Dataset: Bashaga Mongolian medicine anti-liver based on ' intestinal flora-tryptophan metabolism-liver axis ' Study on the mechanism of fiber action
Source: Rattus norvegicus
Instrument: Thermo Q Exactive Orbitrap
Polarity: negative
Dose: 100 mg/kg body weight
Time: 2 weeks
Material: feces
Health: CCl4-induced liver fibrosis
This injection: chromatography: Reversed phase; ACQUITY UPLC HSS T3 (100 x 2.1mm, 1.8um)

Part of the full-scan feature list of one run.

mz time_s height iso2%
341.269 465 3.5e4 -
427.285 465 3.2e4 -
699.380 467 5.0e5 -
573.379 467 3.8e5 -
564.332 467 3.8e5 -
481.353 467 3.7e5 -
587.322 467 3.0e5 -
333.204 467 2.7e5 -
475.306 467 1.9e5 -
314.234 467 1.0e5 -
525.289 467 8.4e4 -
522.297 467 7.8e4 -
395.153 467 7.0e4 -
384.312 467 7.0e4 -
403.284 467 6.0e4 -
176.034 467 4.9e4 -
537.379 467 4.8e4 -
478.325 467 4.6e4 -
519.368 467 4.4e4 -
132.899 467 3.1e4 -
279.233 470 2.5e5 -
481.263 470 1.7e5 -
323.222 470 1.7e5 -
340.203 470 1.6e5 -
431.316 470 1.0e5 -
171.019 470 9.2e4 -
539.304 470 7.8e4 -
389.236 470 6.5e4 -
705.433 470 4.9e4 -
401.088 470 3.4e4 -
580.327 472 1.5e5 -
339.215 472 1.4e5 -
354.150 472 7.7e4 -
534.072 472 6.1e4 -
569.405 472 6.0e4 -
519.242 472 5.9e4 -
246.895 472 5.8e4 -
371.152 474 4.1e5 -
396.092 474 3.7e5 59
480.309 474 1.9e5 -
432.069 474 1.8e5 -
423.111 474 1.5e5 -
782.443 474 1.2e5 -
517.082 474 9.9e4 -
406.121 474 9.2e4 -
416.150 474 8.3e4 -
298.238 474 7.7e4 -
439.140 474 6.9e4 -
481.298 474 6.5e4 -
414.134 474 6.3e4 -
390.127 474 6.1e4 -
463.379 474 4.8e4 -
453.138 474 4.5e4 -
351.254 474 4.0e4 -
433.140 474 3.8e4 -
557.319 476 3.7e5 -
224.826 476 3.1e5 -
608.318 476 1.4e5 -
176.836 476 1.2e5 -
226.823 476 1.2e5 -
612.260 476 9.9e4 -
249.848 476 8.3e4 -
469.296 476 7.6e4 -
157.862 476 6.4e4 -
571.327 476 5.2e4 -
207.930 476 4.1e4 -
146.024 476 4.0e4 -
291.196 478 5.1e5 -
523.312 478 3.4e5 -
462.322 478 3.2e5 -
436.068 478 2.5e5 -
315.254 478 1.8e5 -
219.845 478 1.7e5 -
409.132 478 1.6e5 -
392.130 478 1.3e5 -
461.091 478 1.1e5 -
221.842 478 1.1e5 -
457.296 478 8.6e4 -
435.075 478 8.5e4 -
439.285 478 5.0e4 -
445.296 478 5.0e4 -
511.273 478 4.0e4 -
467.300 478 3.7e4 -
194.923 478 3.3e4 -
477.305 478 3.2e4 -
361.259 480 2.6e5 -
507.332 480 1.2e5 -
659.510 480 1.1e5 -
362.875 480 6.3e4 -
257.212 480 6.2e4 -
507.314 480 3.8e4 -
224.908 483 5.3e5 -
307.856 483 1.4e5 -
499.273 483 1.3e5 -
548.341 483 1.1e5 -
508.355 483 8.8e4 -
123.901 483 7.5e4 -
621.436 483 6.5e4 -
246.864 483 4.5e4 -
541.316 483 4.1e4 -
217.877 483 3.3e4 -
623.325 485 3.4e5 -
336.858 485 2.0e5 -
197.889 485 1.7e5 -
453.301 485 1.5e5 -
517.314 485 1.2e5 -
482.356 485 1.2e5 -
549.252 485 1.1e5 -
512.323 485 1.1e5 -
395.152 485 1.1e5 -
180.899 485 1.0e5 -
420.092 485 1.0e5 -
136.909 485 7.1e4 -
535.309 485 6.6e4 -
522.335 485 6.5e4 -
297.827 485 6.3e4 -
427.252 485 5.3e4 -
259.877 485 4.8e4 -
229.915 485 4.0e4 -
170.870 485 3.7e4 -
127.014 485 3.3e4 -
343.893 485 3.0e4 -
549.287 485 2.9e4 -
576.333 487 5.6e5 -
128.009 487 4.7e5 -
222.829 487 3.1e5 -
495.278 487 1.2e5 -
536.370 487 1.1e5 -
425.270 487 8.5e4 -
488.265 487 7.8e4 -
557.442 487 7.6e4 -
486.330 487 6.9e4 -
209.833 487 5.1e4 -
161.849 487 4.6e4 -
500.312 487 3.1e4 -
388.253 487 3.0e4 -
433.332 489 4.3e5 -
601.246 489 2.9e5 -
501.322 489 2.8e5 -
616.157 489 1.9e5 -
205.839 489 1.3e5 -
578.218 489 1.2e5 -
546.281 489 8.5e4 -
343.249 489 8.0e4 -
624.351 489 6.0e4 -
827.471 489 5.0e4 -
507.277 489 4.7e4 -
459.348 489 4.1e4 -
341.195 489 4.0e4 -
871.496 489 3.8e4 -
248.921 489 3.7e4 -
177.091 489 3.1e4 -
289.181 491 4.1e5 -
417.301 491 1.8e5 -
742.386 491 9.2e4 -
477.268 491 8.7e4 -
489.322 491 8.1e4 -
443.315 491 7.7e4 -
639.395 491 6.8e4 -
565.283 491 6.5e4 -
188.932 491 5.9e4 -
435.311 491 4.2e4 -
683.385 494 3.6e5 -
215.868 494 1.2e5 -
447.348 494 1.1e5 -
914.522 494 9.6e4 -
217.865 494 8.5e4 -
232.858 494 7.3e4 -
376.257 494 7.0e4 -
242.887 494 6.2e4 -
411.880 494 4.0e4 -
252.916 494 3.8e4 -
295.736 494 3.1e4 -
451.343 496 2.2e5 -
461.327 496 2.2e5 -
869.493 496 2.0e5 -
335.259 496 1.4e5 -
125.872 496 1.4e5 -
353.269 496 9.0e4 -
958.548 496 8.7e4 -
251.846 496 6.2e4 -
603.426 496 5.8e4 -
441.192 496 4.2e4 -
582.196 496 4.1e4 -
290.853 496 4.1e4 -
540.353 496 3.7e4 -
765.565 496 3.6e4 -
241.793 496 3.3e4 -
243.196 498 2.8e5 -
418.263 498 2.2e5 -
623.452 498 1.5e5 -
489.358 498 1.5e5 -
950.580 498 1.3e5 22
469.296 498 1.3e5 -
341.215 498 6.4e4 -
485.290 498 5.2e4 -
234.855 498 5.1e4 -
634.333 498 4.4e4 -
550.385 498 4.2e4 -
319.228 498 4.1e4 -
